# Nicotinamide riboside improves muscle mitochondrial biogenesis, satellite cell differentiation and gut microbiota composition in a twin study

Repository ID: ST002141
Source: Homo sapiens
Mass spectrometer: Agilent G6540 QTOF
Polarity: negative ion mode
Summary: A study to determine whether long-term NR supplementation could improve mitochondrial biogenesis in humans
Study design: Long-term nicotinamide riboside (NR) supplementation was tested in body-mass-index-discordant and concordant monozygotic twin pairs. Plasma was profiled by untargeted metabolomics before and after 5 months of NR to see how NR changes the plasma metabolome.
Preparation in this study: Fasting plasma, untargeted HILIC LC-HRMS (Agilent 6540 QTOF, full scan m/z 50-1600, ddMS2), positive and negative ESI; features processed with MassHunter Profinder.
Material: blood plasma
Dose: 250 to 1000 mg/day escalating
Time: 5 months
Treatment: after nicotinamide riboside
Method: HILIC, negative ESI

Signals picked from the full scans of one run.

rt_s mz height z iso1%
90 619.002 1.2e3 - -
90 552.998 1.0e3 - -
90 336.989 1.0e3 - -
90 749.005 9.5e2 - -
90 657.001 9.4e2 - -
90 574.997 9.0e2 - -
90 677.003 8.7e2 - -
90 602.994 8.0e2 - -
90 681.008 7.7e2 - -
91 531.000 1.2e3 - -
91 396.994 1.2e3 - -
91 613.002 1.1e3 - -
91 464.998 1.1e3 - -
91 399.000 9.8e2 - -
91 294.687 9.7e2 - -
91 204.881 9.7e2 - -
91 78.919 9.7e2 - -
91 452.991 9.6e2 - -
91 725.004 9.3e2 - -
91 587.000 9.2e2 - -
91 224.764 9.1e2 - -
91 865.004 8.9e2 - -
91 296.687 8.7e2 - -
91 375.605 8.5e2 - -
91 756.998 7.6e2 - -
91 222.765 1.1e3 - -
91 745.001 1.0e3 - -
91 362.991 8.7e2 - -
91 814.999 8.5e2 - -
91 625.001 8.4e2 - -
91 855.005 8.3e2 - -
91 638.999 7.6e2 - -
92 646.996 1.2e3 - -
92 368.989 1.1e3 - -
92 410.992 1.1e3 - -
92 538.998 8.8e2 - -
92 352.993 8.1e2 - -
92 787.008 8.0e2 - -
92 829.002 7.9e2 - -
92 713.004 9.2e2 - -
92 340.997 8.6e2 - -
92 674.997 7.8e2 - -
93 517.002 9.3e2 - -
93 644.999 8.7e2 - -
93 495.000 8.7e2 - -
93 781.006 8.4e2 - -
93 392.996 8.2e2 - -
94 259.000 1.1e3 - -
94 450.992 1.1e3 - -
94 394.994 9.4e2 - -
94 342.987 8.6e2 - -
94 320.998 8.6e2 - -
94 688.997 7.8e2 - -
94 568.999 7.7e2 - -
94 521.000 1.1e3 - -
94 398.995 8.7e2 - -
95 310.993 9.0e2 - -
95 378.998 8.7e2 - -
95 176.998 8.0e2 - -
95 334.993 7.8e2 - -
95 344.986 1.1e3 - -
95 421.003 1.1e3 - -
95 286.991 9.6e2 - -
95 450.999 9.2e2 - -
96 719.003 8.9e2 - -
96 667.002 8.5e2 - -
96 342.993 8.5e2 - -
96 426.995 8.4e2 - -
96 449.008 8.4e2 - -
97 458.996 1.1e3 - -
97 582.993 9.5e2 - -
97 462.997 9.4e2 - -
97 436.997 9.1e2 - -
97 256.986 8.8e2 - -
97 336.991 8.6e2 - -
97 622.999 8.2e2 - -
97 452.999 1.2e3 - -
97 566.999 1.0e3 - -
97 579.002 8.5e2 - -
97 604.997 7.9e2 - -
98 454.999 1.1e3 - -
98 583.001 9.4e2 - -
98 402.992 9.1e2 - -
98 282.996 7.8e2 - -
98 647.003 1.0e3 - -
98 637.000 9.4e2 - -
98 526.995 9.0e2 - -
98 712.999 8.0e2 - -
98 715.000 7.7e2 - -
99 302.989 8.3e2 - -
100 466.999 1.2e3 - -
100 439.001 1.0e3 - -
100 665.002 9.3e2 - -
100 344.992 8.4e2 - -
100 640.995 8.3e2 - -
100 859.018 7.9e2 - -
100 614.999 1.1e3 - -
100 532.998 1.1e3 - -
100 296.998 1.0e3 - -
100 332.994 9.2e2 - -
